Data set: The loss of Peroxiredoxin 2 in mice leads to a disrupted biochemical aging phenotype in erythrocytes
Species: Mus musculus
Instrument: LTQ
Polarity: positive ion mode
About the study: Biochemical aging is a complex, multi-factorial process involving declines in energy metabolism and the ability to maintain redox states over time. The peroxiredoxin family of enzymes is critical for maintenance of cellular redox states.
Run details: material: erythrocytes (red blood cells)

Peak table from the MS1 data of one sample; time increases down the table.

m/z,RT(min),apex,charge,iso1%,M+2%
312.0,6.35,1.6e4,-,-,-
338.9,6.35,1.1e4,-,-,-
381.7,6.35,1.0e4,-,-,-
372.3,6.35,9.8e3,-,-,-
343.0,6.35,9.7e3,-,-,-
378.0,6.35,8.5e3,-,-,-
536.1,6.35,7.3e3,-,-,-
483.9,6.35,7.3e3,-,-,-
184.1,6.36,4.9e4,-,-,-
295.0,6.36,4.4e4,-,-,-
258.1,6.36,2.4e4,-,-,-
269.2,6.36,2.1e4,-,-,-
118.1,6.36,1.7e4,-,-,-
405.9,6.36,1.6e4,-,-,-
237.1,6.36,1.6e4,-,-,-
342.0,6.36,1.3e4,-,-,-
347.6,6.36,1.1e4,-,-,-
611.9,6.36,9.2e3,-,-,-
357.9,6.36,7.6e3,-,-,-
436.1,6.36,7.3e3,-,-,-
361.2,6.36,6.8e3,-,-,-
480.1,6.36,6.6e3,-,-,-
409.5,6.36,3.7e4,-,-,-
130.2,6.36,3.5e4,-,-,-
298.0,6.36,2.5e4,-,-,-
340.5,6.36,2.2e4,-,-,-
302.0,6.36,2.1e4,-,-,-
266.2,6.36,1.4e4,-,-,-
374.1,6.36,9.8e3,-,-,-
566.6,6.36,7.8e3,-,-,-
352.1,6.36,6.8e3,-,-,-
193.1,6.37,3.9e4,-,-,-
309.9,6.37,2.1e4,-,-,-
214.1,6.37,1.8e4,-,-,-
116.2,6.37,1.7e4,-,-,-
528.5,6.37,1.0e4,-,-,-
414.2,6.37,7.5e3,-,-,-
349.6,6.37,7.2e3,-,-,-
467.3,6.37,6.9e3,-,-,-
278.2,6.38,5.1e4,-,-,-
